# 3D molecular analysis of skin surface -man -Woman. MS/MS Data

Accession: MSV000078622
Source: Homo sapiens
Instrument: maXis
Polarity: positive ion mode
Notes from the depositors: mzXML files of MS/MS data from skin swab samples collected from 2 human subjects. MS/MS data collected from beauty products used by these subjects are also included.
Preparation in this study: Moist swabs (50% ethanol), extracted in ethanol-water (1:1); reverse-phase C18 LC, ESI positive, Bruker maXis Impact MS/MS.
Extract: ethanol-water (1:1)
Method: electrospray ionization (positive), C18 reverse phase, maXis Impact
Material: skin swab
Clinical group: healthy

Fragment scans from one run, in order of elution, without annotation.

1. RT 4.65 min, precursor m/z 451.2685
# Abundant (>25%)
451.265 449.256 437.294 417.231 414.054 329.079 267.152 211.134 201.110 136.085

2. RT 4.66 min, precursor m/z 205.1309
# Abundant (>25%)
205.130
# Less abundant (5-25%)
203.108 188.074 178.975 178.124 177.988 163.997 163.943 157.072 85.097

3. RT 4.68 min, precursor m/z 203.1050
# Abundant (>25%)
178.163 142.940 128.064 113.961 96.910

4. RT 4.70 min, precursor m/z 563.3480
# Abundant (>25%)
561.338 561.298 499.007 322.087 315.283 292.202 279.932 233.141 155.008 143.080

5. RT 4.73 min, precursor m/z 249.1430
# Abundant (>25%)
249.145 247.237 247.121 233.151 231.158 231.098 209.094 193.113 135.054 133.106

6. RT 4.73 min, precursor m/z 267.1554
# Abundant (>25%)
267.158 143.109
# Less abundant (5-25%)
265.140 265.096 249.153 223.096 194.171 191.138 189.168 108.019

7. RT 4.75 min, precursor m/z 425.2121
# Abundant (>25%)
425.216 423.218 413.155 362.255 361.203 323.173 169.085 136.115 115.024 99.079

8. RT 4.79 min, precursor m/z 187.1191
# Abundant (>25%)
145.104 107.055

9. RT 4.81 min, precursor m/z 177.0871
# Abundant (>25%)
177.091 147.060
# Less abundant (5-25%)
174.971 160.009 158.961 157.999 155.006 151.123 116.974 99.977

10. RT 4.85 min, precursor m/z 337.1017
# Abundant (>25%)
337.104 335.217 330.163 317.250 251.265 242.301 193.077 97.100
# Less abundant (5-25%)
232.085 219.159

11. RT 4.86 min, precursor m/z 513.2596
# Abundant (>25%)
511.259 511.177 423.240 399.148 315.119 267.170 251.167 227.114 175.150 93.073

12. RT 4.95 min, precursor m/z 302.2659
# Abundant (>25%)
284.255 267.245 266.248 266.162 254.242 249.225 236.241 221.262
# Less abundant (5-25%)
265.231 226.211

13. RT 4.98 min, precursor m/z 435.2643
# Abundant (>25%)
433.262 421.176 420.695 419.247 417.325 417.260 319.147 246.221 171.039 145.099

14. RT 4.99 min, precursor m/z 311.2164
# Abundant (>25%)
302.145 293.213 291.201 276.205 274.794 271.853 251.111 229.165 204.057 105.069

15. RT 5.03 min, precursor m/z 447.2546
# Abundant (>25%)
430.255 429.238 411.242 295.152 281.262 259.159 254.201 250.149 242.161 233.073

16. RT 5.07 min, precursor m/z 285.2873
# Abundant (>25%)
285.286 271.236 241.221 240.231 219.097 201.887 191.132 131.105 106.089 79.114

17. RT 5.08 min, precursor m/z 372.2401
# Abundant (>25%)
372.239 334.189 316.676 311.189 288.157 285.198 263.116 262.093 249.036 175.788

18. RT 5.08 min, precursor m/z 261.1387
# Abundant (>25%)
259.163 259.101 253.215 206.106 203.105 197.008 195.171 186.924 132.982 121.960

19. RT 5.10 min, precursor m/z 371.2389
# Abundant (>25%)
371.242 242.214 127.079 107.074
# Less abundant (5-25%)
362.664 273.226 256.096 222.083 206.072 203.049

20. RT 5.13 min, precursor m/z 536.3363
# Abundant (>25%)
534.301 533.310 521.304 477.275 420.196 419.242 379.223 353.834 176.137 147.127

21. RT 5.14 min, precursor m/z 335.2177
# Abundant (>25%)
335.222 333.202
# Less abundant (5-25%)
332.169 319.249 316.226 305.857 291.117 275.814 230.148 215.024

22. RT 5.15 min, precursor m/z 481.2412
# Abundant (>25%)
481.237 479.336 479.253 461.164 443.319 405.183 267.151 261.110 191.102 147.108

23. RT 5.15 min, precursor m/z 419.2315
# Abundant (>25%)
417.222 399.240 364.201 348.255 339.200 319.153 231.149 184.080 147.110 110.145

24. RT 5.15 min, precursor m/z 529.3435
# Abundant (>25%)
527.313 526.301 476.202 470.145 466.174 426.182 387.242 329.147 298.196 283.188

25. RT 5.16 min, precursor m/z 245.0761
# Abundant (>25%)
245.080 206.140 205.131 204.096
# Less abundant (5-25%)
235.050 217.119 160.992 135.053 131.029 96.091

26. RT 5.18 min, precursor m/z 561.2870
# Abundant (>25%)
561.282 559.292 544.303 543.251 447.096 416.241 415.236 397.686 373.195 253.779

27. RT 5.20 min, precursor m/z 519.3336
# Abundant (>25%)
517.328 517.278 501.322 480.198 417.224 383.179 318.240 287.164 261.153 147.122

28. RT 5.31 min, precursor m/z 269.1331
# Abundant (>25%)
269.132 267.163 254.249 249.171 246.102 231.176 218.093 189.181 137.097 131.018

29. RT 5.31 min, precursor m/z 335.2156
# Abundant (>25%)
333.191 333.164 278.113 269.158 265.134 252.203 247.052 220.129 149.057 138.021

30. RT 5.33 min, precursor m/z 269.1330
# Abundant (>25%)
269.134 267.161 254.239 252.133 240.115 223.166 193.083 173.067 136.031 105.036

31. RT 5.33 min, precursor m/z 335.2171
# Abundant (>25%)
335.215 333.210 322.858 316.289 271.760 243.765 191.149 176.097 113.060
# Less abundant (5-25%)
269.129

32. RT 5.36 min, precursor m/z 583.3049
# Abundant (>25%)
583.306 581.332
# Less abundant (5-25%)
526.702 468.054 399.272 399.226 334.240 259.156 219.141 123.082

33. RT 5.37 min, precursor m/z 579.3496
# Abundant (>25%)
579.346 543.311 335.201 236.187 230.237 227.136 221.117 185.072 153.091 143.087

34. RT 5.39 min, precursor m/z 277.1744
# Abundant (>25%)
277.177 244.755 235.105 227.073 209.100 182.814
# Less abundant (5-25%)
261.172 239.200 235.169 190.162

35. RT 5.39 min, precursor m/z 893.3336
# Abundant (>25%)
720.279 701.304 446.246 361.142 351.162 305.075 202.063 190.033 177.054 145.029

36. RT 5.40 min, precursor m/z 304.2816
# Abundant (>25%)
304.284
# Less abundant (5-25%)
289.201 287.279 286.272 269.269 268.260 256.266 250.253 237.047 141.089

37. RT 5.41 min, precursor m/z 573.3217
# Abundant (>25%)
573.318 556.307 555.322 383.198 348.708 296.199 229.177 227.126 165.808 146.059

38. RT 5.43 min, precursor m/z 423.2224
# Abundant (>25%)
423.222 420.726 381.739 290.740 183.101 135.130 109.103
# Less abundant (5-25%)
421.263 406.178 151.120

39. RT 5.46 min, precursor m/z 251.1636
# Abundant (>25%)
251.163 249.210 249.182 235.163 234.995 231.009 209.068 180.102 159.126 139.111

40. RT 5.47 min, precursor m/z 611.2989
# Abundant (>25%)
611.308
# Less abundant (5-25%)
609.340 605.237 597.311 568.292 336.197 320.182 229.093 226.120 216.123

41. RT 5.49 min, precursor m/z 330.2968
# Abundant (>25%)
294.280
# Less abundant (5-25%)
312.289 309.156 295.279 292.260 277.255 264.266 228.229 211.205 123.112

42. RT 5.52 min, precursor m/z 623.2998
# Abundant (>25%)
623.303 621.413 621.303 570.219 558.235 438.718 424.700 204.105
# Less abundant (5-25%)
399.236 337.223

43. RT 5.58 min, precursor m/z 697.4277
# Abundant (>25%)
697.421 610.198 540.138 523.190 305.217 263.141 213.105 157.022 145.106 137.097

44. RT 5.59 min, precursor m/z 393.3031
# Abundant (>25%)
393.302
# Less abundant (5-25%)
389.250 336.686 320.238 312.208 293.145 217.095 177.168 176.081 95.079

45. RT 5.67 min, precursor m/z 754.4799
# Abundant (>25%)
438.199 437.191
# Less abundant (5-25%)
752.516 746.794 744.924 705.394 691.387 685.439 443.203 257.119

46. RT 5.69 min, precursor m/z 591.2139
# Abundant (>25%)
589.327 589.076 533.755 416.317 249.071 248.055 189.080 182.120 171.117 137.056

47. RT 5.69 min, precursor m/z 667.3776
# Abundant (>25%)
665.414 665.360 636.414 591.237 525.230 439.223 295.166 217.145 177.047 147.119

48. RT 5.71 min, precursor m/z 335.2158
# Abundant (>25%)
335.221 151.013
# Less abundant (5-25%)
333.209 330.206 313.155 302.152 223.741 199.114 192.878 178.116

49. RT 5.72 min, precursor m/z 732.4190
# Abundant (>25%)
730.423 730.394 729.474 437.200 416.244 356.122 347.212 331.202 249.168 226.953

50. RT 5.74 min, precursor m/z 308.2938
# Abundant (>25%)
308.296 290.211 271.947 263.206 165.133 147.112 120.044
# Less abundant (5-25%)
249.146 175.155 144.141

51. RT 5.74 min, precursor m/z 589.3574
# Abundant (>25%)
587.839 571.342 553.336 533.300 409.232 401.254 384.240 383.252 314.195 264.140

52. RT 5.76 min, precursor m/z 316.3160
# Abundant (>25%)
316.319
# Less abundant (5-25%)
279.223 258.148 257.062 232.030 193.086 169.043 109.104 106.091 104.891

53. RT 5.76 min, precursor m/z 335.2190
# Abundant (>25%)
335.218 333.204 317.204 314.251 309.667 292.154 233.153 212.243 193.077
# Less abundant (5-25%)
333.164

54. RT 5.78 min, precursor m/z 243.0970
# Abundant (>25%)
243.098 241.208 223.910 214.097 210.995 198.127 189.164 189.047 159.964 137.963

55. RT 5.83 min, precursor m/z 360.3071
# Abundant (>25%)
360.309 343.244 255.232
# Less abundant (5-25%)
344.230 323.141 202.153 199.131 132.101 109.064 74.981

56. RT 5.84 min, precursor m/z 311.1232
# Abundant (>25%)
311.127 149.058 142.942 97.039
# Less abundant (5-25%)
294.213 293.179 201.156 187.117 105.033 95.073

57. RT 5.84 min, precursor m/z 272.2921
# Abundant (>25%)
270.317 251.218
# Less abundant (5-25%)
270.702 269.786 241.929 231.137 230.012 211.212 171.076 82.944

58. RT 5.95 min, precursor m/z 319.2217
# Abundant (>25%)
319.221 317.327 288.140 281.282 245.066 236.206 204.085 165.092 158.129 107.039

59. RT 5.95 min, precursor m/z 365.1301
# Abundant (>25%)
365.135
# Less abundant (5-25%)
362.357 331.666 317.144 307.182 291.811 251.101 154.929 143.104 109.097

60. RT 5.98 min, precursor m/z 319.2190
# Abundant (>25%)
319.223 316.326 303.208 301.204 269.155 267.161 246.227 221.227 205.136 95.089

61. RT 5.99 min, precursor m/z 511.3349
# Abundant (>25%)
511.335 509.308 442.353 401.112 338.153 277.085 258.277 255.981 233.214 206.106

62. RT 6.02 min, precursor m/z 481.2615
# Abundant (>25%)
479.320 465.264 464.243 405.048 350.361 330.706 227.205 225.148 188.913 137.132

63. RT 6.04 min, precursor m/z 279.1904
# Abundant (>25%)
277.209 277.142 263.229 248.089 237.097 227.187 222.113 193.186 193.086 159.042

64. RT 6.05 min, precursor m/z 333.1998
# Abundant (>25%)
333.204 331.185 313.240 295.224 275.158 203.137 199.089 195.102 149.060 105.036

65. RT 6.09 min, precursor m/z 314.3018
# Abundant (>25%)
297.298 296.294
# Less abundant (5-25%)
312.323 298.299 296.182 294.207 266.276 245.241 150.060 105.029

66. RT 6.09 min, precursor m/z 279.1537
# Abundant (>25%)
277.172 274.089 263.189 261.221 241.057 233.223 229.135 206.798 143.031 127.115

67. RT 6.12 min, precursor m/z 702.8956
# Abundant (>25%)
701.395 700.396 700.357 693.264 691.410 685.384 646.314 481.224 357.186 313.124

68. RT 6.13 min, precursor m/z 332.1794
# Abundant (>25%)
332.181
# Less abundant (5-25%)
330.213 267.165 215.144 199.129 163.144 142.073 121.098 107.856 91.058

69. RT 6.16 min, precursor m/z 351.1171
# Abundant (>25%)
351.119
# Less abundant (5-25%)
349.198 335.213 313.180 310.211 240.128 223.128 208.798 197.092 196.857

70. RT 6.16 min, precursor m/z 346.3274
# Abundant (>25%)
346.332 328.316
# Less abundant (5-25%)
329.318 329.257 310.317 308.268 253.108 149.060 92.935 91.055

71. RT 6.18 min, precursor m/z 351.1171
# Abundant (>25%)
349.173 339.691 327.207 313.185 249.316 233.162 207.144 204.184 193.110 123.079

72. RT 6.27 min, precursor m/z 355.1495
# Abundant (>25%)
355.152
# Less abundant (5-25%)
353.225 331.190 313.283 296.298 224.794 155.056 146.014 109.103 80.889

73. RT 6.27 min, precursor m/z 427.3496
# Abundant (>25%)
427.353 425.217 367.144 308.295 98.062
# Less abundant (5-25%)
317.727 310.309 257.053 164.998 106.032

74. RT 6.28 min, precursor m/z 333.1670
# Abundant (>25%)
331.182 331.145 299.884 295.177 253.216 248.099 247.942 165.085 149.055 122.978

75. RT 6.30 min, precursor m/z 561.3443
# Abundant (>25%)
561.342 559.315 355.151 331.188 301.177 239.118 237.897 210.218 202.876 200.158

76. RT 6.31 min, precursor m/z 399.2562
# Abundant (>25%)
397.378 397.248 358.157 357.149 355.139 351.111 337.125 239.229 147.118 145.054

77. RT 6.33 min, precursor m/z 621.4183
# Abundant (>25%)
621.419 619.398 503.271 454.305 395.222 358.303 329.169 253.076 236.092 180.105

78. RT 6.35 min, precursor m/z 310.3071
# Abundant (>25%)
310.308
# Less abundant (5-25%)
292.297 291.195 283.161 280.298 274.177 233.019 210.117 209.045 183.133

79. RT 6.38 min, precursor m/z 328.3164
# Abundant (>25%)
310.311
# Less abundant (5-25%)
311.316 309.233 292.298 280.296 267.141 210.977 194.990 145.101 95.084

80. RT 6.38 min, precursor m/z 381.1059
# Abundant (>25%)
381.101 379.285 360.197 353.183 322.326 286.871 269.148
# Less abundant (5-25%)
379.250 379.192 209.753

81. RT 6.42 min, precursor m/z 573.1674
# Abundant (>25%)
573.170
# Less abundant (5-25%)
570.811 497.169 495.076 411.148 393.934 365.121 273.147 225.113 208.108

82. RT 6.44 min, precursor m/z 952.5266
# Abundant (>25%)
402.357 283.260
# Less abundant (5-25%)
495.346 451.125 404.365 403.346 367.174 293.210 284.266 128.962

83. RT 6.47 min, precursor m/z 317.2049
# Abundant (>25%)
317.207 251.249
# Less abundant (5-25%)
315.339 301.173 212.858 205.138 202.131 195.107 149.057 133.099

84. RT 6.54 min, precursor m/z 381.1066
# Abundant (>25%)
374.117 364.231 315.979 309.181 298.248 281.129 268.232 167.976 153.079 127.037

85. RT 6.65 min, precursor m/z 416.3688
# Abundant (>25%)
416.372 297.278
# Less abundant (5-25%)
414.349 396.758 393.167 384.216 369.163 298.273 209.126 150.107

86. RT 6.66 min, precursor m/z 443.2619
# Abundant (>25%)
364.315 363.309
# Less abundant (5-25%)
383.160 381.156 195.126 178.113 166.093 139.021 110.091 98.929

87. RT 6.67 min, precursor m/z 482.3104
# Abundant (>25%)
482.313 283.263
# Less abundant (5-25%)
402.350 369.232 335.212 284.269 249.215 243.163 227.124 224.138

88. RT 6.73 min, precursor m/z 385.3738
# Abundant (>25%)
385.379 325.329 324.326
# Less abundant (5-25%)
383.206 324.068 315.268 283.280 237.829 143.113 137.136

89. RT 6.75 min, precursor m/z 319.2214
# Abundant (>25%)
319.224
# Less abundant (5-25%)
317.205 314.096 299.052 296.004 247.167 232.003 219.005 204.961 150.883

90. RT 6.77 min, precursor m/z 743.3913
# Abundant (>25%)
739.469 484.371 483.366
# Less abundant (5-25%)
712.150 689.424 359.170 316.109 239.148 211.099 171.093

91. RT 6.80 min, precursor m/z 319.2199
# Abundant (>25%)
319.222
# Less abundant (5-25%)
317.214 279.236 233.001 214.242 211.131 191.190 173.083 140.042 105.958

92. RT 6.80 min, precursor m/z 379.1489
# Abundant (>25%)
379.151
# Less abundant (5-25%)
377.237 373.143 359.109 339.148 335.205 289.347 283.164 245.060 145.106

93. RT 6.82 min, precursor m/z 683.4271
# Abundant (>25%)
683.431
# Less abundant (5-25%)
681.451 680.314 676.634 663.456 606.417 598.327 597.336 347.173 331.168

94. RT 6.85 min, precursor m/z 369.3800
# Abundant (>25%)
369.384
# Less abundant (5-25%)
353.328 348.693 345.360 324.322 305.735 279.120 208.214 181.057 96.087

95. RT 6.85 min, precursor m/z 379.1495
# Abundant (>25%)
379.150
# Less abundant (5-25%)
377.376 376.885 375.388 353.212 344.270 325.812 325.165 212.814 136.989

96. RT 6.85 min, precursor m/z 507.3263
# Abundant (>25%)
507.329
# Less abundant (5-25%)
505.441 504.439 473.331 450.739 429.380 421.195 393.241 360.019 102.095

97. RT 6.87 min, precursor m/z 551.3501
# Abundant (>25%)
551.353
# Less abundant (5-25%)
549.313 545.866 545.354 465.249 325.230 235.728 215.070 199.100 112.050

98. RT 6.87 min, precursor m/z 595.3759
# Abundant (>25%)
595.380
# Less abundant (5-25%)
593.384 593.342 509.275 406.787 307.216 254.141 171.070 158.111 144.077

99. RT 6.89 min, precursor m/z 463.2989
# Abundant (>25%)
463.302
# Less abundant (5-25%)
449.747 420.285 380.938 285.191 210.114
# Low abundance (<5%)
425.274 347.902 265.163 229.195

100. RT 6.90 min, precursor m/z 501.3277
# Abundant (>25%)
501.326 499.292 476.289 468.789 468.299 417.235
# Less abundant (5-25%)
498.298 496.346 254.136 117.093

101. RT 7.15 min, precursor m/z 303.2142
# Abundant (>25%)
301.284 260.151 247.243 202.151 201.153 173.076 145.088 145.056 109.102 89.022

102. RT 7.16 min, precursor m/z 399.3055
# Abundant (>25%)
399.307
# Less abundant (5-25%)
372.775 345.679 312.360 311.333 311.294 220.824 134.079
# Low abundance (<5%)
359.731 191.182

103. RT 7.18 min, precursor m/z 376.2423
# Abundant (>25%)
376.247 225.785 195.120 189.107 113.136
# Less abundant (5-25%)
356.697 323.202 281.727 196.123 184.115

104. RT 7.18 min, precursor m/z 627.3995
# Abundant (>25%)
625.860 619.700 487.272 425.357 424.893 419.246 325.194 323.209 313.222 119.087

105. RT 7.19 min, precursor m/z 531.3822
# Abundant (>25%)
531.386
# Less abundant (5-25%)
511.245 496.298 473.171 357.174 300.938 297.846 253.259 177.023
# Low abundance (<5%)
331.223

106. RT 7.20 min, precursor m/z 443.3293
# Abundant (>25%)
443.332
# Low abundance (<5%)
441.190 435.120 427.259 349.713 325.321 319.189 255.227 189.126 189.077

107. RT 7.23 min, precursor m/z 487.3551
# Abundant (>25%)
487.362
# Less abundant (5-25%)
462.281 443.711 415.740 326.743 316.089 302.145 245.188 233.147 172.084

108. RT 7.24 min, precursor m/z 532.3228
# Abundant (>25%)
532.325
# Less abundant (5-25%)
523.783 495.505 477.097 449.848 358.409 311.291 307.667 181.162 102.090

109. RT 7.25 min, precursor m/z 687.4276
# Abundant (>25%)
687.432 685.392 685.148 653.437 481.348 479.757 433.212 415.231 283.262 179.070

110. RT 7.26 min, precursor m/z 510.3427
# Abundant (>25%)
510.345 311.295
# Less abundant (5-25%)
507.369 495.380 430.377 312.298 246.083 239.099 149.133 133.089

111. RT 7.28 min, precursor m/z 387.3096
# Abundant (>25%)
385.302 385.175 326.175 317.201 285.100 265.179 257.148 239.231 236.153 172.110

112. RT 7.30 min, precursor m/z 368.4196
# Abundant (>25%)
368.417 366.141 354.364 348.675 327.337 314.671 309.226 297.043 268.163 240.171

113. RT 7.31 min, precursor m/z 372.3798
# Abundant (>25%)
372.383 370.384 354.366
# Less abundant (5-25%)
370.245 331.173 330.366 325.349 283.259 221.890 109.114

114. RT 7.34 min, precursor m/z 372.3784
# Abundant (>25%)
372.383 355.370 354.371
# Less abundant (5-25%)
365.037 354.407 317.194 302.215 268.258 150.134 128.012

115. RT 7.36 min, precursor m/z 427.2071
# Abundant (>25%)
427.209
# Less abundant (5-25%)
411.361 366.202 327.172 321.287 270.800 244.833 219.221 212.937 95.081

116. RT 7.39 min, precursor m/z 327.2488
# Abundant (>25%)
327.252 325.201 285.272 279.273 180.116 127.111
# Less abundant (5-25%)
325.370 286.288 182.117 167.146

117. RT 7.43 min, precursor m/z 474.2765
# Abundant (>25%)
474.278 472.234 471.235 456.340 410.740 391.291 280.155 275.151 215.185 132.086

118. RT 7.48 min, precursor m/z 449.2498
# Abundant (>25%)
369.296
# Less abundant (5-25%)
449.254 434.328 371.306 370.299 369.102 327.917 250.124 151.118 124.106
